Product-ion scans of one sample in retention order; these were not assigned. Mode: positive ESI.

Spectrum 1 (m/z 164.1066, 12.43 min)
92.0515 37
94.0605 22
95.0446 33
105.0747 100
108.0405 32
117.0643 22
122.1010 47

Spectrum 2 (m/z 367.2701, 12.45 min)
93.0631 15
105.0670 25
108.0695 15
124.1095 15
156.1081 18
188.0265 14
245.1076 16
281.1124 16
298.1063 17
305.0997 16
332.0875 14
333.0883 20
335.1706 14
336.1374 14
337.1338 15
339.2329 14
347.1741 16
349.1566 34
351.1778 23
352.1897 14
365.1887 100
365.3111 19

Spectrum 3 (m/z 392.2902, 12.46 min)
98.0928 66
107.0811 2
119.0824 3
126.1256 4
267.1642 2
378.2794 9
379.2735 2
390.1460 2
390.2795 3
392.2930 100

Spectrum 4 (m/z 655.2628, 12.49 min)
121.0553 11
265.0845 23
282.0821 20
292.0974 9
313.1776 11
323.0896 54
324.0945 12
356.1958 10
371.1780 11
394.3101 30
395.3068 18
428.3031 27
430.3184 17
460.1761 15
486.1388 9
488.1673 100
489.1738 20
490.1839 32
491.1862 9
518.1808 35
519.1790 13
653.3463 13

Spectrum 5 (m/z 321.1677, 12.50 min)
91.0502 13
104.0226 5
105.0326 6
107.0490 5
109.0964 6
110.9858 6
116.0516 6
121.0604 5
129.0586 7
136.0826 6
256.0956 7
259.0953 6
267.1945 10
269.2114 5
276.1731 9
292.1891 6
295.0835 5
302.0793 6
307.1644 5
319.1429 8
319.2222 7
321.1703 100

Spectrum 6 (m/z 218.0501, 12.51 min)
89.0312 65
90.0445 22
92.0418 17
94.0552 23
99.0185 99
100.0172 43
101.0329 36
102.0312 41
106.0747 21
107.0459 65
112.0740 15
115.0469 34
116.0465 100
117.0469 37
118.0573 16
126.0305 47
129.0405 16
130.0384 22
144.0388 16
154.0685 21
172.0523 15
218.0468 37

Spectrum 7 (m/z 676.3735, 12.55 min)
126.0507 2
268.0769 18
269.0749 6
284.0568 2
286.0891 11
297.1300 2
321.1867 2
355.2834 3
380.1687 2
394.3135 4
395.3162 2
398.1169 2
414.3058 2
417.1639 2
498.1312 2
553.2297 2
657.2482 2
658.3523 5
659.3605 4
673.2260 4
674.3511 6
676.3695 100

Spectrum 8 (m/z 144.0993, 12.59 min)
112.0244 100
113.0313 68
117.0574 27

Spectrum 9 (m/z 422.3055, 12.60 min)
117.0606 15
121.0756 18
131.0715 17
134.0967 47
136.1128 17
259.1079 12
269.1366 14
272.1005 15
288.1126 15
335.2360 12
350.2130 12
352.2313 21
368.2464 14
369.2480 22
386.2725 14
388.2582 12
403.2811 15
404.2819 82
405.2854 35
406.2569 31
408.2645 15
420.2480 100

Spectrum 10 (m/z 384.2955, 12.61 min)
98.0915 7
117.0898 39
118.0687 6
121.0585 4
131.0752 5
135.0967 5
147.1143 5
289.1312 6
291.2105 5
325.1068 5
326.1025 5
331.1896 5
338.1277 5
342.0988 6
365.1863 5
365.2765 4
367.1084 5
367.2682 100
368.1023 5
368.2690 31
382.1800 15
382.3082 45

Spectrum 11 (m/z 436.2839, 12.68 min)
105.0589 1
261.0914 1
274.1787 1
300.1111 1
331.1881 1
361.1740 1
362.0832 1
383.2077 1
390.2436 12
391.2424 2
392.2728 1
404.2557 10
405.2748 1
406.2323 5
407.2422 3
408.2426 1
418.2428 1
419.2067 1
420.2514 4
421.2623 3
434.2623 2
436.2820 100

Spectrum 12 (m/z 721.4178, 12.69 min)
287.0775 3
294.0842 3
314.1026 3
315.0895 2
331.1637 3
350.1093 3
365.1962 3
367.1883 4
381.1724 3
383.1890 3
384.2541 2
389.2199 3
394.3012 5
396.3269 21
397.3331 6
408.1708 3
408.2703 3
440.2083 3
539.0997 2
701.2516 3
719.3707 5
721.4119 100

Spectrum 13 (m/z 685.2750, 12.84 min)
105.0356 4
265.0900 4
284.1294 3
291.0583 7
313.1129 3
315.1558 4
321.1616 4
323.0882 15
326.1460 3
367.1947 7
388.1454 3
394.1271 5
396.0531 3
396.3239 100
397.3233 32
398.3336 12
426.3063 5
490.1899 6
518.1712 23
519.1949 5
520.1656 3
683.3433 7

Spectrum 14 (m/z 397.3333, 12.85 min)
98.0948 72
99.0954 8
105.0680 3
107.0828 4
109.0969 3
119.0828 3
123.0801 2
126.1253 13
131.0843 2
133.0985 3
145.0993 6
147.1079 3
150.1252 2
206.1940 3
380.2947 5
381.3027 4
397.3310 100

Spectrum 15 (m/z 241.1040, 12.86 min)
89.0318 4
102.0483 5
105.0653 5
109.0683 6
110.9934 4
113.0312 26
115.0518 55
116.0541 10
117.0584 5
119.0791 4
140.0486 100
141.0522 15
144.0589 5
155.0686 3
167.0580 42
168.0590 8
169.0723 18
181.0701 4
193.0773 4
211.0936 6
212.0861 4
223.1472 3

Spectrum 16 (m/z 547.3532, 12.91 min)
121.0576 3
123.0405 3
271.1086 2
275.1123 3
286.1062 4
327.1703 3
407.1516 2
453.1663 3
454.2972 7
455.3170 4
472.3158 4
485.3601 5
486.3619 4
527.2617 4
528.1489 3
529.3380 15
530.3419 10
531.3456 3
544.3502 3
545.2811 7
545.3931 6
547.3500 100

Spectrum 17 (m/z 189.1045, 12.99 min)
91.0516 79
104.0423 22
105.0365 36
109.0997 43
115.0604 35
116.0533 100
117.0508 52
122.1229 14
122.1639 17
129.0491 57
144.1524 55
145.0762 48
146.0960 51
162.0826 52

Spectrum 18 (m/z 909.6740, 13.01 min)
398.3393 62
399.3425 100
400.3481 35

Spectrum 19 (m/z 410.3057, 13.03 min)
98.0926 11
119.0773 1
122.0651 1
130.0689 1
260.2348 1
272.1040 1
288.2135 1
292.1091 1
350.1008 1
357.2060 1
366.2817 1
375.2318 1
377.2693 1
378.2757 1
392.1221 1
394.1487 3
394.2729 3
395.1330 1
395.2772 1
396.3105 1
408.2841 4
410.3035 100

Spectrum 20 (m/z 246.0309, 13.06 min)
89.0310 6
93.9695 6
101.0292 7
113.0415 28
114.0465 14
116.0477 6
128.0472 33
129.0369 39
130.0407 14
131.0439 7
132.0439 8
140.0475 100
141.0452 7
145.0111 84
146.0130 11
147.0163 9
157.0172 8
172.0207 35
173.0109 10
184.0268 9
228.0133 26
229.0093 8

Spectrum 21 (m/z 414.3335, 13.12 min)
95.0864 1
98.0906 9
99.1004 2
170.0870 1
285.0751 2
294.0480 2
298.2537 1
299.1356 1
300.1129 2
306.2236 1
308.2310 2
310.1132 1
325.2430 1
332.0878 2
383.2906 1
394.1567 1
395.1512 2
396.3322 2
397.2865 2
412.1747 4
412.3185 29
414.3362 100

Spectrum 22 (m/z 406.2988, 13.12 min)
105.0672 22
117.0706 9
119.0822 6
293.2021 8
307.2382 15
317.2339 14
333.2039 7
335.2354 100
336.2335 16
351.2269 14
352.2571 31
353.2508 94
354.2545 25
369.2355 23
370.2688 65
371.2713 25
386.2511 6
387.2477 12
388.2818 25
389.2748 14
390.2704 10
392.2679 6

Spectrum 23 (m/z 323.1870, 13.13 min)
95.0456 63
101.0537 38
105.0345 38
106.9958 41
110.0695 33
114.0277 43
120.0829 63
123.0552 53
144.0763 52
156.0781 42
165.0671 44
259.0812 44
261.1877 47
273.1291 35
277.1930 41
285.1795 36
289.1743 100
291.1184 53
306.1278 78
307.1897 58
308.1194 37
321.1970 98

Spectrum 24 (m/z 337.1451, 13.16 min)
94.0245 26
95.0873 13
104.0651 15
106.0645 11
107.0453 11
108.0750 21
124.0680 12
125.0621 12
126.0589 13
130.0611 25
141.9748 12
252.0834 18
265.0869 15
280.1239 14
285.0866 12
285.1600 11
289.1776 100
291.1141 12
292.0645 15
318.1516 27
319.1616 16
321.1419 25

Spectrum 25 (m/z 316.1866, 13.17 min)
95.0471 4
103.0539 14
104.0573 4
105.0325 14
106.0317 1
109.0964 3
116.0554 2
117.0707 2
128.1440 2
130.0590 1
130.1545 2
131.0507 3
159.0418 4
263.1606 1
264.1752 1
265.1816 3
270.1566 2
283.1849 4
299.0534 2
299.2341 2
314.2142 3
316.1910 100

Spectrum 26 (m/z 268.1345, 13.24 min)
95.0764 7
102.0372 9
103.0557 100
104.0542 31
105.0600 23
108.0661 10
110.0562 12
113.0633 16
115.0789 8
121.0629 36
126.0861 9
129.0967 9
130.0695 11
131.0488 35
140.1040 9
142.0359 10
156.0637 8
211.1485 9
251.1019 9
252.1061 9
253.1709 9
266.1381 21

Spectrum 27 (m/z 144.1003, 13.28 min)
85.0160 30
112.0220 100
112.9683 10
113.0302 54
113.8761 10
114.0231 13
114.8888 18
126.0404 28

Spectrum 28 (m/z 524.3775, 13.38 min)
98.0950 9
185.8079 4
294.1062 4
295.1311 10
298.0922 4
300.1179 5
315.2010 6
316.1292 4
331.1548 6
334.0990 9
357.2073 5
364.1446 6
378.1149 4
380.3280 5
398.3334 7
402.1749 4
406.1378 4
422.1134 4
489.1986 5
507.1942 6
522.3242 20
524.3707 100

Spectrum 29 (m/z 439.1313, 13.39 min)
105.0617 8
108.0417 7
293.0800 9
307.1352 10
333.1015 9
337.2293 9
339.1338 7
351.2374 16
365.2182 9
367.2091 10
369.2664 8
376.1794 8
385.2389 11
394.3144 12
397.3250 8
402.0947 7
403.2373 8
407.0961 7
419.2038 8
420.1570 7
437.2358 18
439.1336 100

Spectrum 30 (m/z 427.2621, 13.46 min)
98.0949 3
105.0646 5
111.0689 3
145.1273 3
149.9844 4
164.1056 3
281.0765 8
284.0956 5
286.0666 4
293.0952 3
294.0595 4
300.1040 7
322.2115 4
337.2393 6
339.1868 5
340.2402 4
389.2589 4
394.2887 3
408.2566 6
410.1682 4
425.2401 6
427.2644 100

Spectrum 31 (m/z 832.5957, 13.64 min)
335.2342 10
336.2511 5
353.2482 20
354.2524 17
355.2621 18
356.2597 5
371.2591 20
372.2617 11
373.2701 9
374.2691 4
389.2683 3
390.2731 4
424.3036 86
425.3088 70
426.3135 31
427.2708 25
428.2800 6
429.2591 100
430.2604 12

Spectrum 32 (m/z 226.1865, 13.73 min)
91.0518 100
92.0405 61
93.0648 38
94.0339 35
95.0112 44
105.0447 28
106.0409 44
107.0408 43
108.0850 44
110.0667 57
112.0715 45
113.0648 37
114.0874 94
118.0550 47
119.0651 44
123.0522 39
126.0390 56
128.0823 66
130.0658 68
131.0724 52
136.1654 25
149.1710 51

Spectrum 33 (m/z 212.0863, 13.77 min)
98.0648 7
100.0774 3
101.9919 3
103.0541 5
105.0656 3
107.0789 3
113.0364 67
114.0365 13
115.0514 39
116.0493 10
121.0797 9
130.0172 3
132.0717 3
134.0731 8
140.0514 100
141.0518 27
167.0592 6
185.0677 9

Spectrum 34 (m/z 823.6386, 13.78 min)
412.3198 100
413.3241 66
414.3325 42
415.3402 12

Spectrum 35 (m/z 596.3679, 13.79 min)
91.0585 14
107.0773 10
121.0611 31
133.0878 15
137.1814 10
156.8004 10
283.1679 15
297.1664 13
309.2046 22
322.1089 12
339.1834 13
345.2184 11
353.2061 10
370.1316 10
412.3226 24
544.2995 10
563.2709 13
578.3306 10
579.3309 99
580.3342 48
594.3301 23
596.3729 100

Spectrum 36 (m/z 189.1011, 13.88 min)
90.0343 30
102.0361 48
104.0499 100
115.0534 67
134.0465 10

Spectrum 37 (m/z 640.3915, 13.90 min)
93.0622 7
121.0656 30
165.0853 7
261.1206 6
297.1625 10
314.1114 10
321.1354 8
329.1186 8
337.1291 8
349.2042 7
351.1975 7
354.2036 7
383.1944 6
398.3343 26
399.2065 7
414.3513 12
620.3181 9
623.3578 73
624.3743 15
625.3389 7
638.2736 21
640.3889 100

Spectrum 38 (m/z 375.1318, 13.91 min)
99.0829 10
110.0512 12
117.0345 9
123.0787 21
265.0978 12
275.2033 17
295.2147 10
299.1523 10
312.2004 9
318.1512 17
319.2149 18
323.2481 15
327.0684 9
328.0697 14
351.7892 13
354.3038 9
355.2558 23
356.1597 10
357.1958 11
373.1269 23
373.2636 15
375.1334 100

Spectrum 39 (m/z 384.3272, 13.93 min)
93.0639 2
98.0948 19
105.0669 7
115.0503 2
261.1074 3
293.2014 4
301.2132 3
302.2218 3
321.0923 2
326.0969 3
328.0974 3
330.1734 3
338.1061 2
348.2935 3
351.0867 3
351.2193 6
352.2401 3
365.2640 5
368.0902 3
369.2077 2
382.1871 4
384.3264 100

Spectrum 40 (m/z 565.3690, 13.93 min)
98.0865 32
158.0549 53
264.1011 23
269.1104 29
277.0688 23
310.1482 24
313.1056 23
336.1092 23
337.2477 26
353.1262 37
354.2727 34
372.2804 34
376.2519 32
380.0848 23
390.2804 30
447.2885 27
546.2763 27
547.1045 28
548.3491 40
550.1211 24
562.3514 35
563.2983 100

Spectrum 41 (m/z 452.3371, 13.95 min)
105.0689 4
107.0831 4
319.2381 5
337.2542 19
338.2476 4
398.3058 100
399.3070 20
400.3198 3
416.3125 25
417.3172 7
434.3199 8
435.3282 3

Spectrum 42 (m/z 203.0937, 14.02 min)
88.9917 7
98.0912 24
103.0508 81
103.9260 8
104.0521 16
105.0564 7
105.8750 4
108.0571 9
112.9341 4
113.0366 31
115.0520 100
116.0489 35
119.0814 15
126.0344 10
128.1039 15
131.0481 26
136.1369 9
147.0247 23
168.0762 17
173.9485 4
174.0034 8

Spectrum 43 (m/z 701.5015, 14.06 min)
109.0954 5
279.2083 7
280.2069 5
295.2219 8
297.2237 35
298.2153 11
315.2294 67
316.2377 17
333.2383 61
334.2422 17
348.2719 9
349.1959 7
351.2171 41
352.2098 11
353.2288 100
354.1161 6
354.2386 19
361.1500 5
369.2210 14
399.2071 5
698.3630 5
699.3598 6

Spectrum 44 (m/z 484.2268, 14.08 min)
105.0665 100
126.0610 33
137.0722 53
265.0634 29
275.0305 30
287.1151 39
305.2045 39
308.1358 41
314.2075 31
315.1974 31
346.1956 32
358.1378 29
366.3393 30
389.1054 40
436.2899 98
438.2130 37
450.3047 33
465.1411 34
468.2162 32
481.3374 41
482.1792 39
482.3535 74

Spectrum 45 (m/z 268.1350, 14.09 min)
91.0503 15
103.0517 100
104.0555 11
105.0362 58
121.0635 31
122.0684 4
123.0461 14
131.0471 43

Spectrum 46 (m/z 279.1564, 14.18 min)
91.0513 24
93.0327 37
103.0112 18
103.0965 7
105.0612 40
110.0301 20
115.0500 100
121.0594 25
134.0980 14
150.8856 17
194.0962 31
251.0952 35
260.1162 23
261.1361 21
263.1035 28
277.1813 65

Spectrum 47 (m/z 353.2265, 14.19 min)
91.0488 5
109.0689 7
115.0644 6
124.0929 6
125.0745 6
130.0636 5
166.0781 5
267.1769 5
278.1233 6
290.1143 6
293.0834 10
295.0241 5
306.2154 6
309.1184 5
317.1918 6
319.1662 6
326.9927 5
334.0801 6
334.1945 6
335.2652 6
337.1834 6
351.2128 100

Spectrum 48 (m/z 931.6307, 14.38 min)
337.2552 23
338.2746 17
409.2957 13
412.2769 77
413.2827 36
430.3061 24
458.1433 21
466.3120 49
467.3196 24
468.1823 20
468.3160 29
469.2990 15
470.3289 17
476.2458 18
488.2939 100
492.1764 13
525.2602 21
526.2672 17
527.2881 13
527.3674 17
528.2277 17
529.3018 15

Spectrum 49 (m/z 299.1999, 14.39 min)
91.0510 13
95.0924 4
97.0611 5
100.0803 5
102.0422 9
103.0508 100
104.0538 10
111.0777 5
113.0611 7
119.0534 4
127.0329 5
129.0601 11
131.0480 47
151.0726 4
237.1606 5
251.1134 5
264.2526 5
269.0797 5
272.0904 4
283.1222 5
284.2142 6
297.1259 8

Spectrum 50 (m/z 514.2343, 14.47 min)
110.0865 42
119.0376 43
123.0861 31
142.1072 34
285.1128 31
294.1570 33
296.0806 30
298.1396 32
307.0934 46
316.0964 33
326.1044 32
335.2112 32
340.1699 31
354.2336 36
389.1019 38
424.2004 36
439.2136 33
470.2450 47
484.2178 45
498.2809 44
511.2988 39
512.3380 100

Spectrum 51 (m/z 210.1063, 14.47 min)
89.0345 6
91.0465 4
97.0083 4
98.0614 7
102.0438 6
115.0534 100
116.0510 29
117.0558 47
118.0672 4
125.0974 4
127.0528 5
128.0525 11
129.0526 12
130.0627 6
140.0464 16
142.0706 3
143.0614 6
193.0746 3

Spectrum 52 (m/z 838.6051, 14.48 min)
305.1835 15
317.2136 10
354.2761 19
372.2929 9
376.2423 7
380.2447 9
390.2927 9
393.2144 36
395.2358 10
408.3171 15
409.3309 11
414.2298 10
430.2949 94
431.2923 100
432.1527 14
432.3022 33
433.1926 30
434.2180 19
435.2086 56
436.1919 9
491.1159 8
838.5994 17

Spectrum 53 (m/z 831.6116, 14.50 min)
100.0724 3
319.2415 13
320.2510 4
337.2496 37
338.2543 11
354.2779 82
355.2808 32
356.2848 4
372.2889 29
373.2926 8
390.2967 9
408.3101 100
409.3126 33
410.3163 6
425.3350 13
426.3330 3
427.2669 13
815.6115 52
816.6148 34
817.6188 10

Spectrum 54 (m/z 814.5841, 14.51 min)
100.0715 3
319.2466 6
337.2539 26
338.2582 9
354.2780 47
355.2850 16
372.2873 30
373.2881 12
390.3019 15
391.3090 6
408.3114 100
409.3128 25
410.3063 4

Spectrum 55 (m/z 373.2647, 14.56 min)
91.0464 9
105.0664 20
107.0860 6
110.0847 4
115.0552 4
119.0852 15
133.1091 6
135.1155 4
270.2502 4
293.2127 6
301.1969 7
302.2196 4
319.2380 19
337.2486 36
338.2539 11
339.2472 5
353.2421 13
354.2587 15
355.2631 100
356.2605 28
357.2520 12
371.2017 7

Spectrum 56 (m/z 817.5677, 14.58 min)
273.1927 10
287.0620 10
338.2583 34
354.2776 21
355.2671 77
356.2730 38
371.2525 16
373.2725 100
374.2812 51
375.2747 21
391.2878 12
395.1966 17
408.3077 51
409.3252 20
410.1277 11
411.1959 18
412.1595 10
422.1625 10
424.2905 11
427.2662 12
476.2523 10
487.2277 12

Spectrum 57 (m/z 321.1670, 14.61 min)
91.0517 6
93.0648 4
94.0537 4
102.0924 10
106.0593 4
107.9948 15
117.0540 4
119.0859 6
129.0975 4
133.0591 4
160.0782 100
161.0788 9
256.0773 5
268.2125 4
274.0846 11
274.1979 15
292.0907 5
302.1828 38
303.0253 7
303.1359 11
304.2163 6
305.1460 8

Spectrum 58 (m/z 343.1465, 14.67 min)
91.0522 9
97.0611 10
103.0511 14
105.0669 37
107.0797 18
117.0669 7
119.0829 9
263.2076 7
271.1725 14
273.1889 21
289.1904 21
290.1920 10
291.1935 61
307.1899 34
308.1938 9
309.2086 25
310.2110 27
311.2091 10
326.1867 7
327.1589 8
341.1286 7
343.1459 100

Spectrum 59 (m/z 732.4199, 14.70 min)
295.2130 5
319.2425 6
327.2139 6
337.2517 44
338.2539 7
351.2100 6
355.2615 31
356.2662 12
367.2092 8
373.2744 39
374.2699 12
391.2821 6
414.3330 9
517.3167 66
518.3171 14
519.3322 6
535.3243 100
536.3281 41
537.3394 5
553.3309 7
697.3817 13
730.4517 7

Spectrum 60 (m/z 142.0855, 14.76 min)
99.0208 37
112.0221 100
113.0280 68
126.0295 25

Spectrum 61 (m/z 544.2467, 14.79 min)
96.0812 32
105.0451 70
107.0681 39
135.0682 48
152.0915 46
288.1335 26
301.1256 28
310.1060 29
335.1628 36
336.1822 28
394.2001 45
397.2475 31
420.2325 28
421.2755 30
488.3300 26
524.3153 30
525.2166 28
527.2122 27
528.1576 27
541.3140 57
542.2119 45
542.3676 100

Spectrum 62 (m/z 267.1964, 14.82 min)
91.0476 15
92.0374 17
93.0770 14
95.0773 17
99.0421 16
101.0541 15
105.0737 48
107.0524 100
108.0490 20
109.0974 28
110.0958 13
111.0828 16
118.0777 15
119.0835 48
121.0972 13
131.0589 20
136.0897 11
142.9392 17
150.1453 13
172.1225 14
250.1337 13
265.1479 17

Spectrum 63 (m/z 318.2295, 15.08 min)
91.0527 4
95.0811 11
96.0835 4
97.1025 4
99.0742 4
103.0577 4
105.0731 24
107.0833 13
109.0614 7
117.0659 5
130.0696 4
131.0822 4
137.1312 3
145.0485 18
149.0936 4
247.1705 5
265.1813 100
266.1823 17
272.1570 6
283.1860 49
284.1930 17
316.1141 8

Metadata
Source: Microbacteriaceae
MS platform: micrOTOF-Q II
Run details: setting: marine, Antarctica; insecticidal activity class: C; extract: ethyl acetate; method: C18 reverse phase, ESI positive, micrOTOF-Q II; material: bacterial culture extract; medium: A1 liquid medium
Study: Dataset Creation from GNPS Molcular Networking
